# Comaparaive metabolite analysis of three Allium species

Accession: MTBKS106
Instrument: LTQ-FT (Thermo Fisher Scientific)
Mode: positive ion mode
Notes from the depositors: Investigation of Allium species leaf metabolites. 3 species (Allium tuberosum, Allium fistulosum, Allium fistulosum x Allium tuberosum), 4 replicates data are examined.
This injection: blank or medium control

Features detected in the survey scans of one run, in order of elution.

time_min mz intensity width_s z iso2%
2.62 1362.772 9.9e3 9 - -
2.70 821.405 2.0e4 59 - -
2.70 1124.652 1.6e4 12 - -
2.72 609.231 1.8e4 23 - -
2.75 376.032 9.4e3 17 - -
2.78 307.994 4.2e4 9 - -
2.78 819.418 4.2e4 6 - -
2.78 380.033 4.0e4 55 - -
2.78 313.992 2.8e4 14 - -
2.78 811.343 2.7e4 9 - -
2.78 810.972 2.2e4 23 - -
2.78 235.176 2.2e4 9 - -
2.78 1114.523 2.0e4 6 - -
2.78 359.750 1.9e4 20 - -
2.78 810.796 1.5e4 23 - -
2.78 810.485 1.2e4 27 - -
2.80 553.931 2.2e4 20 - -
2.80 415.449 1.9e4 23 - -
2.80 810.319 1.2e4 44 - -
2.80 553.272 8.9e3 12 - -
2.82 547.937 2.3e4 14 - -
2.82 1103.671 9.1e3 32 - -
2.85 1119.731 1.7e4 64 - -
2.87 553.925 1.0e4 17 - -
2.90 984.316 1.6e4 98 - -
2.90 986.312 9.7e3 15 - -
2.92 265.954 5.3e4 9 - -
2.95 269.808 1.2e4 21 - -
2.95 1123.717 1.1e4 11 - -
3.00 236.184 4.5e4 14 - -
3.03 548.271 1.3e4 15 - -
3.08 235.182 3.6e4 11 - -
3.08 811.386 3.5e4 14 - -
3.08 1124.651 1.3e4 41 - -
3.08 820.155 1.2e4 14 - -
3.08 610.244 1.1e4 12 - -
3.26 379.039 1.5e4 21 - -
3.28 236.184 4.2e4 11 - -
3.28 1186.656 1.1e4 35 - -
3.33 1147.079 1.2e4 11 - -
3.33 810.783 1.0e4 18 - -
3.36 415.449 1.3e4 21 - -
3.36 377.042 1.2e4 12 - -
3.38 307.993 2.3e4 18 - -
3.41 829.374 1.9e4 18 - -
3.43 820.408 2.2e4 7 1 -
3.43 810.308 2.0e4 17 - -
3.43 811.886 1.9e4 18 - -
3.43 415.701 1.7e4 9 - -
3.43 609.232 1.7e4 16 - -
3.43 609.220 1.4e4 15 - -
3.43 609.330 1.0e4 24 - -
3.43 810.824 9.8e3 6 - -
3.45 311.991 1.7e4 9 - -
3.45 820.157 9.6e3 9 - -
3.63 1101.667 5.1e4 50 - -
3.63 553.932 4.9e4 6 - -
3.63 819.421 4.4e4 6 - -
3.63 415.199 4.3e4 13 - -
3.63 609.314 3.1e4 34 - -
3.63 534.939 2.9e4 10 - -
3.63 626.348 2.9e4 9 - -
3.63 553.589 2.7e4 15 - -
3.63 548.272 2.7e4 12 - -
3.63 571.331 2.4e4 9 - -
3.63 540.940 2.4e4 9 - -
3.63 829.375 2.2e4 18 2 -
3.63 808.413 2.1e4 4 - -
3.63 359.749 1.7e4 18 - -
3.63 1217.604 1.7e4 31 - -
3.63 1080.223 1.6e4 24 - -
3.63 608.269 1.3e4 16 - -
3.63 609.211 1.3e4 15 - -
3.63 378.040 1.0e4 12 - -
3.63 267.948 9.0e3 16 - -
3.70 1362.774 1.0e4 21 - -
3.73 267.951 6.1e4 6 - -
3.73 540.606 1.9e4 12 - -
3.73 811.876 1.8e4 15 - -
3.73 1103.672 1.4e4 10 - -
3.73 810.283 1.3e4 15 - -
3.73 269.811 1.3e4 16 - -
3.73 539.621 1.2e4 15 - -
3.80 810.822 9.3e3 12 - -
3.85 265.955 5.8e4 9 - -
3.85 380.033 3.5e4 7 - -
3.90 310.001 4.6e4 14 - -
3.95 1126.688 1.4e4 12 - -
3.95 1218.604 1.2e4 9 - -
3.95 311.987 1.1e4 18 - -
3.98 609.241 4.1e4 15 - -
3.98 818.398 1.4e4 18 - -
3.98 812.917 1.2e4 8 - -
4.05 810.784 1.0e4 21 - -
4.05 613.277 1.0e4 17 - -
4.08 626.345 1.7e4 6 - -
4.08 812.923 1.5e4 6 - -
4.08 821.899 1.5e4 64 - -
4.08 1119.730 1.5e4 18 - -
4.08 810.257 1.0e4 18 2 -
4.10 610.306 4.7e4 9 - -
4.10 609.312 4.6e4 18 1 -
4.10 810.470 3.8e4 9 - -
4.10 834.409 3.6e4 8 - -
4.10 819.417 3.4e4 8 - -
4.10 1080.219 3.3e4 8 - -
4.10 811.939 3.0e4 9 - -
4.10 547.936 2.8e4 15 - -
4.10 1101.733 2.7e4 12 1 -
4.10 810.320 2.6e4 8 - -
4.10 269.948 2.6e4 9 - -
4.10 1254.536 2.6e4 8 - -
4.10 811.343 2.5e4 12 - -
4.10 811.888 2.4e4 11 - -
4.10 609.220 2.4e4 23 - -
4.10 641.271 2.4e4 8 - -
4.10 810.296 2.3e4 12 2 -
4.10 830.379 2.2e4 11 - -
4.10 986.312 2.2e4 58 - -
4.10 1114.515 2.2e4 9 1 -
4.10 810.483 2.1e4 15 3 -
4.10 570.314 2.1e4 11 2 -
4.10 1361.710 2.0e4 11 - -
4.10 810.307 1.9e4 18 2 -
4.10 1124.650 1.8e4 29 - -
4.10 609.229 1.7e4 17 - -
4.10 609.326 1.6e4 6 - -
4.10 810.985 1.6e4 9 - -
4.10 829.342 1.5e4 9 2 -
4.10 810.270 1.4e4 13 2 -
4.10 236.177 1.0e4 14 - -
4.18 310.002 3.9e4 8 - -
4.20 816.987 1.1e4 8 - -
4.26 1220.566 1.2e4 12 - -
4.33 1362.267 3.5e4 11 - -
4.33 829.374 2.9e4 17 - -
4.33 415.449 2.8e4 8 - -
4.33 810.307 2.3e4 9 2 -
4.33 810.296 2.0e4 14 2 -
4.33 379.039 1.8e4 21 - -
4.33 548.271 1.8e4 26 - -
4.33 609.214 1.7e4 14 - -
4.33 1186.658 1.6e4 57 - -
4.33 1114.519 1.6e4 17 2 -
4.33 810.797 1.5e4 9 - -
4.33 818.399 1.4e4 17 - -
4.33 359.750 1.4e4 12 - -
4.33 1141.662 1.4e4 67 - -
4.33 820.155 1.3e4 20 - -
4.36 609.312 4.6e4 6 1 -
4.36 415.198 3.8e4 6 2 -
4.36 1080.889 3.6e4 12 - -
4.36 540.605 3.6e4 10 - -
4.36 553.254 3.4e4 9 - -
4.36 811.875 2.7e4 8 - -
4.36 641.272 2.5e4 9 - -
4.36 539.617 2.2e4 12 - -
4.36 810.284 2.2e4 8 - -
4.36 821.901 2.1e4 9 - -
4.36 1104.709 2.0e4 17 - -
4.36 810.249 1.9e4 7 - -
4.38 539.627 1.3e4 15 - -
4.38 819.917 1.2e4 36 - -
4.41 829.411 9.0e3 12 - -
4.48 1101.667 2.2e4 11 - -
4.51 310.002 5.7e4 6 - -
4.51 309.993 3.9e4 18 - -
4.51 379.039 1.8e4 9 - -
4.51 310.004 1.6e4 11 - -
4.53 1217.600 1.1e4 11 - -
4.56 265.955 6.3e4 6 - -
4.56 811.389 4.4e4 23 - -
4.58 810.983 9.1e3 20 - -
4.61 1102.670 1.7e4 12 - -
4.63 236.184 5.0e4 6 - -
4.68 1081.225 1.7e4 41 - -
4.79 236.184 5.1e4 24 - -
4.79 309.993 4.2e4 14 - -
4.79 1102.670 3.4e4 51 - -
4.79 1123.648 2.5e4 154 - -
4.79 821.401 2.3e4 11 - -
4.79 548.272 2.2e4 8 - -
4.79 984.316 2.2e4 65 - -
4.79 1361.711 1.5e4 6 - -
4.79 1147.092 1.4e4 8 - -
4.79 810.523 1.3e4 8 - -
4.79 810.281 1.3e4 15 - -
4.79 378.028 1.1e4 26 - -
4.79 570.317 1.1e4 23 - -
4.79 1219.524 1.0e4 37 - -
4.79 1116.565 9.4e3 27 - -
4.81 378.037 5.8e4 12 - -
4.89 1081.558 1.1e4 6 - -
4.94 609.230 1.6e4 15 - -
4.94 609.201 1.0e4 21 - -
4.94 570.820 8.9e3 30 - -
4.96 380.033 5.7e4 39 - -
4.96 1080.555 4.9e4 6 - -
4.96 609.313 4.9e4 38 - -
4.96 547.936 4.8e4 6 - -
